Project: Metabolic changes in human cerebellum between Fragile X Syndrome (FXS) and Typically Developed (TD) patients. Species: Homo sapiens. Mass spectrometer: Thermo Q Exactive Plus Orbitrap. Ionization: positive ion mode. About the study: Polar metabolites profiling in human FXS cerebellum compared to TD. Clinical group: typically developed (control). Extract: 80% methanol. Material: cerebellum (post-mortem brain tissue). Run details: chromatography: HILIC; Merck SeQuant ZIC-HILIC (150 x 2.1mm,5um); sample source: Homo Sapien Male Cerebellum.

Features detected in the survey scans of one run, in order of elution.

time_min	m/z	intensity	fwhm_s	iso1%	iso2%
6.85	125.082	3.3e4	99	-	-
6.85	287.081	2.6e4	72	-	-
6.85	209.154	1.9e4	18	-	-
6.85	153.091	1.8e4	10	-	-
6.88	91.055	1.2e5	17	-	-
6.88	170.092	1.1e5	35	-	-
6.88	118.065	8.8e4	13	-	-
6.88	320.054	8.6e4	12	-	-
6.88	117.139	3.7e4	19	-	-
6.88	334.172	3.2e4	12	-	-
6.88	235.027	3.0e4	7	-	-
6.88	196.118	2.4e4	9	-	-
6.90	212.105	7.3e4	20	-	-
6.90	124.087	4.4e4	32	-	-
6.90	175.058	3.9e4	7	-	-
6.90	224.059	3.8e4	16	-	-
6.90	240.095	3.5e4	7	-	-
6.90	255.155	2.8e4	10	-	-
6.90	307.065	2.6e4	9	-	-
6.92	477.212	8.4e4	10	-	-
6.92	261.144	4.6e4	22	-	-
6.92	113.103	3.1e4	57	-	-
6.92	200.128	2.9e4	45	-	-
6.95	319.113	7.2e4	13	-	-
6.95	230.113	4.4e4	18	-	-
6.95	133.101	2.9e4	13	-	-
6.95	364.171	2.6e4	9	-	-
6.95	341.182	2.4e4	16	-	-
6.95	160.116	2.1e4	35	-	-
6.97	218.113	1.3e5	18	-	-
6.97	212.087	8.4e4	13	-	-
6.97	290.160	8.3e4	15	-	-
6.97	285.083	5.7e4	12	-	-
6.97	153.041	5.0e4	10	-	-
6.97	122.077	3.7e4	60	-	-
6.97	330.141	3.5e4	6	-	-
6.97	136.087	2.5e4	58	-	-
6.97	182.118	2.1e4	16	-	-
7.00	262.128	4.4e4	16	-	-
7.00	194.102	2.7e4	28	-	-
7.00	267.155	2.5e4	13	-	-
7.00	89.073	2.4e4	10	-	-
7.00	126.128	2.3e4	38	-	-
7.02	161.092	5.4e4	12	-	-
7.02	270.169	3.8e4	13	-	-
7.02	182.104	3.4e4	31	-	-
7.02	285.200	3.1e4	19	-	-
7.02	308.007	2.9e4	23	-	-
7.02	115.095	1.9e4	10	-	-
7.05	212.106	8.2e4	19	-	-
7.05	138.055	4.4e4	36	-	-
7.05	122.086	3.7e4	34	-	-
7.05	143.081	3.6e4	127	-	-
7.05	260.053	2.8e4	9	-	-
7.05	170.129	2.2e4	13	-	-
7.05	256.263	1.9e4	16	-	-
7.07	101.108	1.2e5	127	-	-
7.07	177.087	1.0e5	29	-	-
7.07	256.916	5.0e4	32	-	-
7.07	309.041	4.8e4	32	-	-
7.07	205.086	4.3e4	105	-	-
7.07	125.038	4.0e4	48	-	-
7.07	144.065	3.7e4	15	-	-
7.07	200.863	3.0e4	23	-	-
7.07	184.889	2.9e4	26	-	-
7.07	219.174	2.7e4	25	-	-
7.07	230.911	2.7e4	7	-	-
7.07	300.905	2.6e4	25	-	-
7.07	444.331	2.5e4	6	-	-
7.10	224.128	1.1e5	153	-	-
7.10	279.101	5.0e4	48	-	-
7.10	162.100	4.4e4	10	-	-
7.10	206.083	2.9e4	83	-	-
7.10	156.158	2.4e4	50	-	-
7.10	124.076	1.9e4	28	-	-
7.10	173.129	1.8e4	13	-	-
7.10	151.086	1.8e4	12	-	-
7.12	201.123	4.3e4	22	-	-
7.12	156.007	3.7e4	50	-	-
7.12	162.178	3.3e4	9	-	-
7.12	200.165	3.1e4	38	-	-
7.12	285.181	3.0e4	58	-	-
7.12	168.102	2.7e4	26	-	-
7.12	126.055	2.7e4	13	-	-
7.12	336.311	2.6e4	36	-	-
7.12	212.033	2.5e4	25	-	-
7.12	97.040	2.3e4	26	-	-
7.12	213.148	1.9e4	12	-	-
7.14	217.154	1.0e5	13	-	-
7.14	134.081	7.6e4	6	-	-
7.14	112.018	5.3e4	23	-	-
7.14	103.039	3.4e4	12	-	-
7.14	98.072	3.4e4	56	-	-
7.14	152.107	3.1e4	54	-	-
7.14	106.053	2.8e4	31	-	-
7.14	219.027	2.7e4	35	-	-
7.14	149.060	2.6e4	10	-	-
7.14	199.133	2.6e4	9	-	-
7.14	154.923	2.5e4	28	-	-
7.14	127.123	2.5e4	37	-	-
7.14	246.133	2.3e4	15	-	-
7.14	139.075	2.1e4	22	-	-
7.17	128.954	1.5e5	31	-	-
7.17	163.109	1.1e5	12	-	-
7.17	222.962	5.7e4	31	-	-
7.17	212.081	4.5e4	38	-	-
7.17	183.149	2.7e4	47	-	-
7.17	181.122	2.7e4	20	-	-
7.19	183.160	5.5e4	58	-	-
7.19	124.041	3.8e4	32	-	-
7.19	128.071	3.0e4	28	-	-
7.19	124.112	2.8e4	58	-	-
7.19	284.135	2.2e4	12	-	-
7.19	96.064	2.2e4	41	-	-
7.19	90.093	1.7e4	13	-	-
7.22	248.124	6.6e4	25	-	-
7.22	200.013	6.3e4	63	-	-
7.22	162.907	5.2e4	137	-	-
7.22	160.901	4.5e4	32	-	-
7.22	78.956	3.4e4	98	-	-
7.22	170.129	2.8e4	18	-	-
7.22	114.055	2.8e4	45	-	-
7.22	73.085	2.5e4	10	-	-
7.22	178.881	2.2e4	18	-	-
7.24	117.960	1.4e5	105	-	-
7.24	160.984	1.3e5	63	-	-
7.24	207.098	5.9e4	25	-	-
7.24	175.108	5.7e4	12	-	-
7.24	407.110	5.0e4	7	-	-
7.24	186.160	3.9e4	76	-	-
7.24	144.102	3.8e4	34	-	-
7.24	180.102	3.6e4	48	-	-
7.24	113.112	3.1e4	39	-	-
7.24	285.200	2.8e4	37	-	-
7.24	132.089	1.9e4	9	-	-
7.27	144.927	1.0e5	34	-	-
7.27	274.187	7.4e4	13	-	-
7.27	243.109	5.6e4	19	-	-
7.27	134.081	5.5e4	6	-	-
7.27	663.452	2.8e4	48	-	-
7.27	176.128	2.4e4	12	-	-
7.27	238.936	2.3e4	9	-	-
7.27	153.102	2.0e4	16	-	-
7.29	154.912	3.1e4	28	-	-
7.29	136.112	2.6e4	51	-	-
7.29	419.097	2.4e4	28	-	-
7.31	74.101	3.8e4	18	-	-
7.31	117.066	2.8e4	32	-	-
7.31	247.129	2.4e4	10	-	-
7.31	132.150	2.4e4	35	-	-
7.34	212.104	6.3e4	13	-	-
7.34	137.946	3.6e4	28	-	-
7.34	83.050	2.7e4	47	-	-
7.34	180.138	2.4e4	12	-	-
7.34	164.136	2.3e4	80	-	-
7.36	246.181	5.9e4	13	-	-
7.36	72.045	4.1e4	92	-	-
7.36	201.976	4.1e4	35	-	-
7.36	114.980	3.9e4	34	-	-
7.36	250.927	3.8e4	37	-	-
7.36	278.898	3.5e4	25	-	-
7.36	279.119	2.7e4	10	-	-
7.36	430.389	2.7e4	15	-	-
7.36	709.515	2.5e4	47	-	-
7.36	468.389	2.3e4	35	-	-
7.36	278.248	2.3e4	18	-	-
7.36	202.144	1.8e4	12	-	-
7.36	158.100	1.5e4	9	-	-
7.39	684.202	2.9e4	34	-	-
7.39	168.077	2.9e4	12	-	-
7.39	307.948	2.8e4	39	-	-
7.39	260.000	2.7e4	15	-	-
7.39	182.190	2.4e4	13	-	-
7.39	126.066	2.2e4	26	-	-
7.41	269.039	1.1e5	10	-	-
7.41	98.985	4.3e4	12	-	-
7.41	291.021	3.4e4	12	-	-
7.41	218.973	3.2e4	31	-	-
7.41	185.117	1.6e4	9	-	-
7.44	254.069	1.1e5	13	-	-
7.44	292.115	5.2e4	10	-	-
7.44	265.085	3.6e4	12	-	-
7.44	212.127	3.2e4	16	-	-
7.44	302.196	2.2e4	13	-	-
7.44	253.216	2.1e4	13	-	-
7.46	276.144	8.5e4	10	-	-
7.46	171.157	2.2e4	15	-	-
7.46	199.170	2.1e4	20	-	-
7.46	182.104	2.1e4	10	-	-
7.46	167.998	2.0e4	10	-	-
7.46	287.081	1.9e4	9	-	-
7.46	240.142	1.9e4	12	-	-
7.48	666.132	1.3e5	15	31	-
7.48	124.087	5.1e4	20	-	-
7.48	680.479	2.7e4	22	-	-
7.48	270.119	2.7e4	23	-	-
7.48	171.142	2.4e4	28	-	-
7.48	141.091	2.3e4	19	-	-
7.48	138.055	1.7e4	16	-	-
7.51	212.084	1.0e5	152	-	-
7.51	216.981	8.2e4	19	-	-
7.51	163.112	7.8e4	47	-	-
7.51	176.953	6.9e4	16	-	-
7.51	175.955	6.6e4	16	-	-
7.51	162.076	5.4e4	12	-	-
7.51	267.173	5.0e4	58	-	-
7.51	274.982	3.3e4	10	-	-
7.51	219.174	2.9e4	25	-	-
7.51	300.165	2.9e4	7	-	-
7.51	164.092	2.8e4	60	-	-
7.51	221.042	2.7e4	13	-	-
7.51	118.069	2.2e4	9	-	-
7.51	201.123	2.1e4	12	-	-
7.53	214.099	1.1e5	153	-	-
7.53	212.106	8.8e4	15	-	-
7.53	262.073	7.7e4	9	-	-
7.53	147.076	4.8e4	20	-	-
7.53	358.233	4.5e4	60	-	-
7.53	218.102	4.0e4	13	-	-
7.53	178.949	3.8e4	15	-	-
7.53	403.132	3.5e4	7	-	-
7.53	192.957	3.5e4	13	-	-
7.53	276.979	3.0e4	9	-	-
7.53	429.207	3.0e4	9	-	-
7.53	228.144	2.7e4	7	-	-
7.53	292.036	2.6e4	15	-	-
7.53	753.517	2.2e4	39	-	-
7.53	796.541	2.1e4	16	-	-
7.56	215.094	5.8e4	61	-	-
7.56	234.108	5.8e4	23	-	-
7.56	304.096	4.6e4	6	-	-
7.56	75.094	4.5e4	217	-	-
7.56	218.978	3.0e4	16	-	-
7.56	82.945	2.8e4	13	-	-
7.56	84.064	2.2e4	13	-	-
7.56	177.952	2.0e4	13	-	-
7.56	155.047	2.0e4	15	-	-
7.58	217.979	1.0e5	19	-	-
7.58	212.087	1.0e5	16	-	-
7.58	91.123	4.7e4	10	-	-
7.58	134.063	4.3e4	47	-	-
7.58	212.081	4.1e4	9	-	-
7.58	322.106	3.9e4	7	-	-
7.58	182.009	3.2e4	54	-	-
7.58	358.013	3.1e4	6	-	-
7.58	190.050	2.9e4	15	-	-
7.58	150.113	2.7e4	37	-	-
7.58	112.896	2.7e4	10	-	-
7.58	144.063	2.5e4	10	-	-
7.58	115.095	1.9e4	19	-	-
7.61	80.948	6.1e4	16	-	-
7.61	96.922	4.4e4	13	-	-
7.61	219.976	3.3e4	16	-	-
7.61	231.134	3.1e4	19	-	-
7.61	128.071	3.0e4	25	-	-
7.61	181.122	2.5e4	15	-	-
7.61	126.091	2.4e4	31	-	-
7.61	184.133	2.3e4	28	-	-
7.61	73.077	2.2e4	16	-	-
7.63	163.071	8.4e4	20	-	-
7.63	230.113	4.6e4	13	-	-
7.63	228.123	4.4e4	25	-	-
7.63	265.104	3.8e4	155	-	-
7.63	176.128	3.0e4	10	-	-
7.63	75.056	2.7e4	34	-	-
7.63	576.465	2.6e4	32	-	-
7.63	174.112	2.5e4	13	-	-
7.63	226.180	2.4e4	47	-	-
7.63	137.025	2.4e4	18	-	-
7.63	236.113	1.8e4	10	-	-
7.63	229.235	1.8e4	35	-	-
7.66	233.063	1.1e5	22	-	-
7.66	248.113	6.8e4	10	-	-
7.66	275.135	3.2e4	19	-	-
7.68	204.098	6.9e4	15	-	-
7.68	337.160	4.8e4	10	-	-
7.68	126.103	3.5e4	58	-	-
7.68	314.085	2.8e4	10	-	-
7.68	140.107	2.7e4	31	-	-
7.68	230.175	2.1e4	18	-	-
7.70	144.927	8.1e4	12	-	-
7.70	186.149	3.8e4	155	-	-
7.70	160.901	3.6e4	6	-	-
7.70	346.124	2.6e4	9	-	-
7.70	187.071	1.9e4	10	-	-
7.73	128.954	1.1e5	9	-	-
7.73	351.158	4.7e4	10	-	-
7.73	222.962	4.1e4	12	-	-
7.73	248.931	3.1e4	7	-	-
7.73	162.983	3.1e4	15	-	-
7.73	93.041	2.5e4	35	-	-
7.73	143.118	2.0e4	20	-	-
7.73	74.090	2.0e4	7	-	-
7.75	106.087	1.3e5	20	-	-
7.75	164.067	1.1e5	86	-	-
7.75	74.095	5.1e4	57	-	-
7.75	158.991	2.8e4	10	-	-
7.75	192.138	2.7e4	18	-	-
7.75	138.091	2.5e4	26	-	-
7.75	140.996	2.3e4	7	-	-
7.78	260.171	1.6e5	13	-	-
7.78	274.092	1.3e5	15	-	-
7.78	332.095	1.2e5	9	-	-
7.78	292.102	1.1e5	10	-	-
7.78	146.165	6.6e4	13	-	-
7.78	355.171	4.8e4	7	-	-
7.78	74.099	4.8e4	9	-	-
7.78	236.073	4.6e4	9	-	-
7.78	160.181	3.2e4	44	-	-
7.78	188.092	2.5e4	34	-	-
7.80	233.113	7.2e4	13	-	-
7.80	365.105	6.9e4	39	-	-
7.80	279.048	6.5e4	10	-	-
7.80	235.080	5.8e4	12	-	-
7.80	88.073	4.2e4	34	-	-
7.80	348.069	3.9e4	6	-	-
7.80	145.097	3.3e4	153	-	-
7.83	216.007	1.4e5	7	-	-
7.83	238.993	8.9e4	7	-	-
7.83	172.986	7.5e4	7	-	-
7.83	142.134	6.2e4	26	-	-
7.83	181.014	5.4e4	42	-	-
7.83	381.079	5.2e4	7	-	-
7.83	159.986	4.7e4	16	-	-
7.83	124.087	4.1e4	16	-	-
7.83	250.927	2.9e4	15	-	-
7.85	144.982	1.6e5	19	-	-
7.85	373.322	8.6e4	158	-	-
7.85	180.003	8.2e4	7	-	-
8.16	190.986	8.5e4	10	-	-
8.19	152.032	1.6e5	14	-	-
8.19	147.067	1.5e5	13	-	-
8.19	316.055	8.3e4	16	-	-
8.19	474.080	7.3e4	9	-	-
8.19	187.030	6.3e4	13	-	-
8.21	147.017	7.5e4	12	-	-
8.21	351.060	6.5e4	7	-	-
8.23	249.144	1.1e5	12	-	-
8.23	453.025	5.7e4	9	-	-
8.23	167.022	5.7e4	12	-	-
8.23	365.966	4.7e4	10	-	-
8.23	255.155	4.5e4	15	-	-
8.26	200.033	1.0e5	13	-	-
8.26	265.990	8.8e4	12	-	-
8.26	85.029	6.2e4	7	-	-
8.26	127.021	5.9e4	10	-	-
8.26	84.042	5.8e4	7	-	-
8.26	157.097	4.5e4	25	-	-
8.28	293.145	1.5e5	13	-	-
8.28	349.992	9.7e4	13	-	-
8.28	108.012	8.3e4	10	-	-
8.28	664.115	7.6e4	14	-	-
8.28	163.978	7.5e4	14	-	-
8.28	272.171	7.0e4	12	-	-
8.28	420.014	6.1e4	12	-	-
8.28	91.030	5.9e4	136	-	-
8.28	262.176	5.7e4	7	-	-
8.28	112.040	4.3e4	12	-	-
8.28	211.029	4.2e4	7	-	-
8.28	158.165	4.0e4	68	-	-
8.28	159.006	4.0e4	10	-	-
8.28	264.992	3.9e4	12	-	-
8.28	224.963	3.8e4	17	-	-
8.31	251.036	1.6e5	10	-	-
8.31	263.994	1.4e5	16	-	-
8.31	523.048	1.2e5	9	-	-
8.31	522.120	1.1e5	9	-	-
8.31	130.041	9.9e4	4	-	-
8.31	544.102	9.7e4	7	-	-
8.31	244.165	9.5e4	10	-	-
8.31	220.082	9.5e4	12	-	-
8.31	143.049	9.2e4	10	-	-
8.31	171.080	8.8e4	13	-	-
8.31	222.968	8.7e4	13	-	-
8.31	130.001	5.4e4	12	-	-
8.31	365.207	5.1e4	20	-	-
8.31	441.069	5.0e4	10	-	-
8.31	161.111	4.9e4	33	-	-
8.31	143.154	4.4e4	143	-	-
8.31	484.106	4.0e4	10	-	-
8.31	127.019	3.8e4	12	-	-
8.31	133.134	3.6e4	64	-	-
8.33	398.033	1.0e5	12	-	-
8.33	330.006	8.9e4	13	-	-
8.33	278.125	7.7e4	16	-	-
8.33	209.033	6.7e4	23	-	-
8.33	189.123	6.7e4	9	-	-
8.33	475.007	4.8e4	10	-	-
8.33	172.112	4.3e4	74	-	-
8.33	444.331	4.2e4	19	-	-
8.33	265.103	3.0e4	19	-	-
8.33	336.310	2.5e4	13	-	-
8.35	221.074	3.6e4	32	-	-
8.35	73.085	3.2e4	12	-	-
8.35	150.091	3.1e4	20	-	-
8.38	185.960	1.2e5	17	-	-
8.40	134.081	6.6e4	32	-	-
8.43	576.193	1.2e5	10	-	-
8.43	146.165	1.1e5	46	-	-
8.43	155.043	1.1e5	10	-	-
